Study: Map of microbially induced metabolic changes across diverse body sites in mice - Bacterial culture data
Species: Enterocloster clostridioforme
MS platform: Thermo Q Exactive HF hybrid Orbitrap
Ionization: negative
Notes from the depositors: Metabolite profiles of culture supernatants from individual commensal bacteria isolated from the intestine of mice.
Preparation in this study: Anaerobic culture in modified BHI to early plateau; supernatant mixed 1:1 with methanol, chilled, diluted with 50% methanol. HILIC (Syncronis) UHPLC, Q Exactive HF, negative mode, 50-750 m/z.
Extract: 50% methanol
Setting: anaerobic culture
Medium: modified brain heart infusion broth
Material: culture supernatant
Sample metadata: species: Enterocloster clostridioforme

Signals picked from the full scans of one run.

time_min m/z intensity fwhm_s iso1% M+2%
8.19 92.928 1.6e4 8 - -
8.19 189.931 1.5e4 32 - -
8.19 174.864 1.5e4 12 - -
8.19 187.996 1.3e4 3 - -
8.19 379.160 1.1e4 2 - -
8.19 457.228 1.1e4 8 - -
8.19 267.097 1.1e4 3 - -
8.19 338.134 1.0e4 5 - -
8.20 114.019 7.1e4 4 - -
8.20 230.113 5.5e4 3 - -
8.20 187.071 3.9e4 4 - -
8.20 359.192 2.1e4 4 - -
8.20 470.260 1.9e4 4 - -
8.20 445.228 1.7e4 3 - -
8.20 273.108 1.7e4 4 - -
8.20 84.009 1.6e4 26 - -
8.20 403.218 1.5e4 4 - -
8.20 127.051 1.4e4 3 - -
8.20 248.904 1.4e4 26 - -
8.20 398.202 1.2e4 5 - -
8.20 366.213 1.1e4 3 - -
8.20 95.025 1.0e4 4 - -
8.21 256.129 9.1e4 3 - -
8.21 355.197 7.3e4 3 19 -
8.21 560.237 6.4e4 3 20 -
8.21 375.187 3.7e4 5 15 -
8.21 213.048 3.2e4 3 - -
8.21 372.137 1.5e4 3 - -
8.21 343.124 1.5e4 3 - -
8.21 233.103 1.3e4 110 - -
8.23 412.218 5.8e4 6 19 11
8.23 203.103 4.3e4 5 - -
8.23 302.134 3.5e4 4 17 -
8.23 704.305 3.5e4 5 31 -
8.23 379.170 3.2e4 5 19 -
8.23 182.056 2.4e4 3 - -
8.23 435.186 2.4e4 5 19 -
8.23 494.221 1.9e4 4 - -
8.23 389.202 1.5e4 4 - -
8.23 306.111 1.5e4 2 - -
8.23 337.150 1.5e4 3 - -
8.23 217.118 1.4e4 4 - -
8.23 366.129 1.3e4 3 - -
8.23 401.202 1.2e4 5 - -
8.23 321.129 1.1e4 4 - -
8.23 419.213 1.0e4 5 - -
8.24 594.250 3.6e4 3 37 -
8.24 576.268 2.2e4 3 - -
8.24 248.959 2.1e4 8 - -
8.24 241.118 1.6e4 18 - -
8.24 687.417 1.3e4 4 - -
8.24 148.061 1.3e4 3 - -
8.24 178.071 1.2e4 10 - -
8.25 318.165 8.1e4 3 - -
8.25 388.171 3.8e4 4 - -
8.25 160.843 2.6e4 6 - -
8.25 92.920 2.5e4 4 - -
8.25 336.857 2.3e4 5 - -
8.25 130.874 1.8e4 5 - -
8.25 362.874 1.8e4 8 - -
8.25 166.832 1.7e4 5 - -
8.25 498.255 1.7e4 3 - -
8.25 138.906 1.6e4 4 - -
8.25 642.320 1.4e4 5 - -
8.25 372.187 1.3e4 4 - -
8.25 255.134 1.3e4 81 - -
8.25 677.237 1.2e4 3 - -
8.25 163.839 1.0e4 11 - -
8.26 740.321 1.5e4 5 31 -
8.26 420.197 1.4e4 4 - -
8.28 323.027 6.5e4 4 - -
8.28 477.281 4.5e4 4 21 -
8.28 331.161 4.4e4 4 12 -
8.28 171.077 2.7e4 3 - -
8.28 230.113 2.5e4 4 - -
8.28 224.076 1.6e4 5 - -
8.28 167.996 1.5e4 4 - -
8.28 358.171 1.3e4 3 - -
8.29 569.291 4.7e4 3 - -
8.29 511.265 4.5e4 3 24 -
8.29 484.239 4.2e4 6 22 -
8.29 663.299 1.5e4 6 30 -
8.29 510.216 1.3e4 4 - -
8.30 189.087 7.5e4 4 - -
8.30 380.228 4.7e4 7 20 -
8.30 573.265 2.5e4 4 24 -
8.30 286.139 1.1e4 3 - -
8.31 301.150 8.9e4 3 - -
8.31 514.249 6.5e4 3 19 -
8.31 332.145 5.5e4 5 - -
8.31 560.255 5.0e4 3 24 -
8.31 309.108 3.1e4 2 - -
8.31 171.910 3.0e4 2 - -
8.31 302.134 3.0e4 4 - -
8.31 407.165 2.9e4 2 - -
8.31 318.129 2.9e4 5 - -
8.31 406.181 2.9e4 4 26 -
8.31 431.150 2.3e4 3 - -
8.31 374.155 2.1e4 4 - -
8.31 399.271 2.0e4 3 - -
8.31 245.113 1.9e4 4 - -
8.31 296.064 1.9e4 20 - -
8.31 359.192 1.9e4 4 - -
8.31 361.171 1.8e4 4 - -
8.31 417.197 1.7e4 3 - -
8.31 251.988 1.7e4 3 - -
8.31 129.019 1.6e4 4 - -
8.31 327.166 1.5e4 4 - -
8.31 645.307 1.3e4 3 - -
8.31 296.100 1.3e4 4 - -
8.31 573.286 1.3e4 4 - -
8.31 177.022 1.3e4 4 - -
8.31 525.228 1.2e4 3 - -
8.32 517.213 9.3e4 3 20 -
8.32 187.941 6.6e4 4 - -
8.32 236.014 5.9e4 3 - -
8.32 373.171 4.6e4 4 16 -
8.32 147.042 4.0e4 3 - -
8.32 165.018 3.7e4 3 - -
8.32 371.192 3.2e4 3 - -
8.32 242.113 3.0e4 3 - -
8.32 188.103 2.9e4 2 - -
8.32 232.931 2.6e4 4 - -
8.32 405.197 2.2e4 4 - -
8.32 259.129 2.0e4 3 - -
8.32 230.006 1.8e4 3 - -
8.32 445.192 1.8e4 3 - -
8.32 594.250 1.6e4 4 - -
8.32 229.936 1.5e4 3 - -
8.32 500.234 1.4e4 4 - -
8.32 340.197 1.4e4 6 - -
8.32 433.192 1.3e4 2 - -
8.32 187.006 1.2e4 4 - -
8.32 178.050 1.1e4 52 - -
8.32 245.042 1.0e4 3 - -
8.32 443.213 9.8e3 3 - -
8.34 685.315 9.0e4 3 67 -
8.34 716.344 3.4e4 3 - -
8.34 229.082 3.1e4 2 - -
8.34 173.092 2.9e4 5 - -
8.34 502.213 2.6e4 2 - -
8.34 489.200 2.2e4 3 - -
8.34 501.229 2.1e4 3 - -
8.34 458.223 1.2e4 4 - -
8.34 365.155 1.2e4 4 - -
8.34 405.249 1.1e4 4 - -
8.35 431.176 2.5e4 3 - -
8.35 336.130 1.5e4 4 - -
8.35 272.124 1.1e4 4 - -
8.36 546.732 8.2e4 2 - -
8.36 428.213 7.9e4 4 - -
8.36 604.245 5.0e4 3 - -
8.36 268.085 3.8e4 3 - -
8.36 444.208 1.5e4 5 - -
8.36 457.192 1.5e4 4 - -
8.36 416.213 1.2e4 7 - -
8.37 174.088 8.3e4 2 - -
8.37 131.082 4.4e4 2 - -
8.37 613.263 3.8e4 3 - -
8.37 628.307 3.5e4 5 35 -
8.37 306.093 3.4e4 6 11 -
8.37 157.011 3.0e4 6 - -
8.37 252.145 2.6e4 2 - -
8.37 573.250 2.5e4 3 - -
8.37 355.172 2.0e4 2 - -
8.37 84.990 1.7e4 7 - -
8.37 381.187 1.5e4 3 - -
8.37 497.250 1.0e4 3 - -
8.39 385.255 4.5e4 3 18 -
8.39 463.265 2.8e4 3 - -
8.39 547.224 2.4e4 3 - -
8.39 243.059 2.1e4 2 - -
8.39 460.203 2.0e4 3 - -
8.39 267.145 1.9e4 4 - -
8.39 317.145 1.3e4 3 - -
8.39 275.124 1.1e4 3 - -
8.40 100.926 3.9e4 5 - -
8.40 566.748 3.5e4 3 47 -
8.40 290.134 2.9e4 3 - -
8.40 188.103 2.0e4 3 - -
8.40 288.119 1.5e4 3 - -
8.41 586.282 6.8e4 3 25 -
8.41 660.308 5.3e4 4 29 -
8.41 346.054 4.1e4 4 10 -
8.41 327.166 3.6e4 2 - -
8.41 318.129 2.5e4 5 - -
8.41 391.233 2.1e4 2 - -
8.41 100.952 1.5e4 14 - -
8.41 519.239 1.5e4 2 - -
8.41 429.197 1.1e4 12 - -
8.43 205.082 6.2e4 3 - -
8.43 461.187 4.3e4 4 20 -
8.43 559.268 3.7e4 2 - -
8.43 171.006 2.8e4 5 - -
8.43 511.322 2.7e4 2 - -
8.43 389.221 1.7e4 4 - -
8.43 115.943 1.4e4 15 - -
8.43 529.260 1.4e4 4 - -
8.43 115.897 1.3e4 13 - -
8.43 262.019 1.0e4 8 - -
8.43 274.103 1.0e4 4 - -
8.44 550.213 8.9e4 4 26 -
8.44 332.145 7.1e4 3 - -
8.44 630.305 3.6e4 3 - -
8.44 276.119 3.3e4 6 12 -
8.44 301.129 2.7e4 2 - -
8.44 175.957 1.3e4 14 - -
8.44 421.244 1.1e4 5 - -
8.44 474.218 1.0e4 6 - -
8.45 210.087 9.2e4 3 - -
8.45 203.066 8.5e4 5 6 -
8.45 403.181 6.8e4 4 16 -
8.45 676.303 2.8e4 3 - -
8.45 216.098 2.7e4 4 - -
8.45 419.176 1.7e4 3 - -
8.45 358.171 1.3e4 5 - -
8.45 296.085 1.2e4 4 - -
8.45 250.080 1.2e4 3 - -
8.45 428.286 1.0e4 7 - -
8.46 464.122 7.1e4 3 - -
8.46 260.087 6.2e4 2 - -
8.46 246.108 5.8e4 3 - -
8.46 432.184 4.6e4 3 - -
8.46 722.297 3.5e4 3 - -
8.46 435.234 3.3e4 3 - -
8.46 304.113 1.8e4 5 - -
8.48 487.214 8.4e4 3 - -
8.48 346.124 4.0e4 3 - -
8.48 433.192 3.6e4 3 - -
8.48 320.171 3.4e4 4 - -
8.48 385.171 3.2e4 3 - -
8.48 373.171 2.8e4 3 - -
8.48 102.948 2.8e4 3 - -
8.48 488.197 2.0e4 5 - -
8.48 161.056 1.8e4 3 - -
8.48 367.070 1.8e4 3 - -
8.48 306.129 1.7e4 3 - -
8.48 414.270 1.7e4 4 - -
8.48 454.301 1.5e4 4 - -
8.48 465.244 1.5e4 3 - -
8.48 421.219 1.0e4 7 - -
8.49 547.224 7.8e4 3 43 -
8.49 414.197 6.7e4 4 - -
8.49 275.087 4.8e4 2 - -
8.49 460.203 3.7e4 3 - -
8.49 544.224 2.7e4 2 - -
8.49 191.066 2.5e4 2 - -
8.49 526.249 2.5e4 3 17 -
8.49 594.250 2.1e4 11 38 -
8.49 100.914 1.5e4 13 - -
8.49 355.233 1.2e4 5 - -
8.49 458.296 1.1e4 8 - -
8.49 313.150 1.1e4 5 - -
8.50 219.061 7.2e4 2 - -
8.50 704.326 6.0e4 5 - -
8.50 368.192 5.8e4 3 - -
8.50 352.197 3.7e4 2 - -
8.50 357.224 2.2e4 4 - -
8.50 357.176 2.1e4 6 - -
8.50 262.103 1.9e4 4 - -
8.50 587.266 1.8e4 3 - -
8.50 273.119 1.6e4 3 - -
8.50 543.239 1.3e4 3 - -
8.50 431.179 1.1e4 7 - -
8.50 343.161 1.1e4 11 - -
8.50 486.291 1.0e4 6 - -
8.51 302.099 9.1e4 2 - -
8.51 358.106 5.7e4 3 - -
8.51 259.103 4.3e4 2 - -
8.51 202.082 3.0e4 3 - -
8.51 341.145 2.5e4 3 - -
8.51 691.232 1.3e4 3 - -
8.51 371.239 1.2e4 5 - -
8.53 88.040 8.5e4 5 - -
8.53 329.218 7.6e4 4 12 -
8.53 232.093 6.6e4 3 - -
8.53 343.233 5.0e4 4 - -
8.53 487.286 2.8e4 2 - -
8.53 261.071 2.7e4 2 - -
8.53 433.155 2.6e4 3 - -
8.53 200.017 1.7e4 3 - -
8.53 329.145 1.5e4 4 - -
8.53 294.157 1.4e4 3 - -
8.53 115.003 1.3e4 5 - -
8.53 400.182 1.2e4 3 - -
8.54 559.234 5.5e4 3 27 -
8.54 136.891 4.7e4 8 - -
8.54 396.187 3.9e4 4 - -
8.54 343.208 2.7e4 5 - -
8.54 453.208 2.3e4 2 - -
8.54 387.234 2.2e4 3 - -
8.54 429.197 1.8e4 3 - -
8.54 336.166 1.6e4 4 - -
8.54 218.077 1.2e4 3 - -
8.55 324.166 7.5e4 6 13 15
8.55 257.124 6.5e4 5 13 -
8.55 290.098 3.5e4 3 - -
8.55 543.687 3.0e4 4 - -
8.55 171.910 2.7e4 6 - -
8.55 78.959 2.6e4 4 - -
8.55 165.018 2.4e4 6 - -
8.55 238.993 1.9e4 3 - -
8.55 135.894 1.5e4 9 - -
8.55 430.229 1.3e4 8 - -
8.55 472.275 1.0e4 7 - -
8.56 222.048 4.6e4 3 - -
8.56 310.151 4.4e4 2 - -
8.56 308.160 3.3e4 4 - -
8.56 415.229 2.6e4 4 21 -
8.56 191.986 2.5e4 3 - -
8.56 549.277 1.9e4 4 - -
8.56 209.997 1.9e4 3 - -
8.56 309.004 1.4e4 2 - -
8.58 276.137 7.6e4 2 - -
8.58 373.190 6.7e4 2 - -
8.58 253.986 5.2e4 3 - -
8.58 420.233 4.6e4 4 18 -
8.58 423.161 4.4e4 3 43 -
8.58 333.140 4.3e4 3 - -
8.58 155.059 3.0e4 3 - -
8.58 93.045 2.8e4 4 - -
8.58 373.219 2.5e4 4 - -
8.58 515.263 2.3e4 3 35 -
8.58 451.229 2.0e4 5 - -
8.58 100.914 1.8e4 23 - -
8.58 215.066 1.7e4 4 - -
8.58 689.353 1.5e4 3 - -
8.58 698.309 1.5e4 4 - -
8.58 201.124 1.5e4 7 - -
8.58 110.072 1.3e4 3 - -
8.59 711.402 6.5e4 3 41 -
8.59 203.928 5.0e4 10 - -
8.59 114.949 4.9e4 5 - -
8.59 369.196 2.8e4 4 - -
8.59 159.938 2.6e4 10 - -
8.59 200.934 2.3e4 6 - -
8.59 289.114 1.9e4 3 - -
8.59 381.187 1.6e4 4 - -
8.59 84.938 1.5e4 4 - -
8.59 400.229 1.5e4 3 - -
8.60 644.306 7.5e4 2 - -
8.60 374.130 6.0e4 2 - -
8.60 344.090 4.7e4 3 - -
8.60 329.193 1.3e4 5 - -
8.61 301.187 9.2e4 4 - -
8.61 372.223 5.2e4 4 16 -
8.61 416.249 2.2e4 4 - -
8.61 502.250 1.6e4 5 - -
8.62 386.239 9.0e4 3 16 -
8.62 161.045 7.7e4 6 5 -
8.62 406.218 7.7e4 3 23 -
8.62 359.192 5.7e4 3 - -
8.62 306.093 5.0e4 4 - -
8.62 228.020 4.5e4 2 - -
8.62 207.050 3.7e4 5 - -
8.62 404.140 3.6e4 2 - -
8.62 270.156 3.4e4 2 - -
8.62 340.161 3.2e4 3 - -
8.62 118.050 2.9e4 6 - -
8.62 168.066 2.8e4 4 - -
8.62 90.027 2.8e4 109 - -
8.62 500.282 2.5e4 4 - -
8.62 444.171 2.5e4 2 - -
8.62 335.156 2.5e4 4 - -
8.62 133.050 2.4e4 4 - -
8.62 291.027 2.3e4 2 - -
8.62 147.066 2.0e4 6 - -
8.62 377.185 1.9e4 2 - -
8.62 84.009 1.7e4 4 - -
8.62 341.218 1.6e4 4 - -
8.62 473.271 1.4e4 4 - -
8.62 412.255 1.4e4 4 - -
8.62 491.161 1.3e4 3 - -
8.62 274.176 1.3e4 2 - -
8.62 458.260 1.1e4 3 - -
8.62 429.245 1.1e4 3 - -
8.62 204.926 1.1e4 10 - -
8.62 203.931 1.1e4 10 - -
8.62 115.020 1.0e4 6 - -
8.62 442.265 1.0e4 7 - -
8.63 373.207 6.8e4 3 19 -
8.63 322.043 6.2e4 4 - -
8.63 462.182 4.6e4 2 - -
8.63 317.145 4.6e4 3 - -
8.63 224.067 4.3e4 3 - -
8.63 310.151 2.8e4 2 - -
8.63 402.234 2.5e4 4 - -
8.63 389.130 2.1e4 4 - -
8.63 217.118 1.7e4 3 - -
8.63 171.040 1.5e4 2 - -
8.63 401.213 1.2e4 5 - -
8.65 532.235 3.6e4 3 - -
8.65 172.946 2.8e4 7 - -
8.65 444.244 1.5e4 8 - -
8.65 313.187 1.0e4 4 - -
8.66 230.125 6.4e4 2 - -
8.66 241.093 5.8e4 2 - -
8.66 211.083 4.0e4 3 - -
8.66 274.151 3.1e4 3 - -
8.66 446.260 2.1e4 3 - -
